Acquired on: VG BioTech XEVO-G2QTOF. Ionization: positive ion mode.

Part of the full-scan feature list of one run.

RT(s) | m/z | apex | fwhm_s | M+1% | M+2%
247 | 898.194 | 6.1e2 | 1 | - | -
247 | 924.282 | 5.0e2 | 3 | - | -
247 | 427.689 | 5.0e2 | 1 | - | -
247 | 447.095 | 7.1e2 | 2 | - | -
247 | 282.113 | 4.8e2 | 1 | - | -
248 | 285.041 | 5.9e2 | 3 | - | -
248 | 448.101 | 1.1e3 | 3 | - | -
248 | 477.197 | 8.8e2 | 1 | 27 | -
248 | 315.147 | 5.2e2 | 1 | - | -
248 | 698.242 | 6.5e2 | 1 | - | -
249 | 698.220 | 5.7e2 | 1 | - | -
249 | 644.173 | 9.9e2 | 1 | - | -
249 | 545.202 | 7.5e2 | 1 | - | -
250 | 644.182 | 9.0e2 | 3 | - | -
251 | 1049.916 | 6.0e2 | 3 | 62 | -
251 | 595.169 | 6.1e2 | 2 | 34 | -
251 | 158.003 | 6.2e2 | 7 | - | -
251 | 613.195 | 5.4e2 | 2 | 53 | -
252 | 345.153 | 9.9e2 | 2 | - | -
252 | 835.266 | 4.8e2 | 1 | - | -
252 | 130.966 | 5.6e2 | 3 | - | -
252 | 697.238 | 6.6e2 | 1 | - | -
252 | 613.200 | 5.6e2 | 2 | - | -
253 | 177.055 | 9.7e2 | 4 | - | -
253 | 186.956 | 5.8e2 | 1 | - | -
253 | 345.156 | 6.8e2 | 1 | - | -
253 | 581.209 | 8.4e2 | 2 | 35 | -
253 | 268.089 | 1.3e3 | 2 | - | -
253 | 697.226 | 1.6e3 | 2 | 41 | 12
253 | 450.106 | 9.7e2 | 0 | - | -
253 | 264.125 | 8.4e2 | 2 | - | -
253 | 620.263 | 7.0e2 | 1 | - | -
253 | 268.592 | 5.7e2 | 1 | - | -
253 | 631.210 | 6.3e2 | 1 | - | -
254 | 450.121 | 8.7e2 | 1 | - | -
254 | 206.045 | 6.6e2 | 3 | - | -
254 | 414.230 | 5.3e2 | 2 | - | -
254 | 552.108 | 5.1e2 | 2 | - | -
254 | 648.210 | 8.3e2 | 3 | - | -
254 | 834.264 | 8.6e2 | 1 | - | -
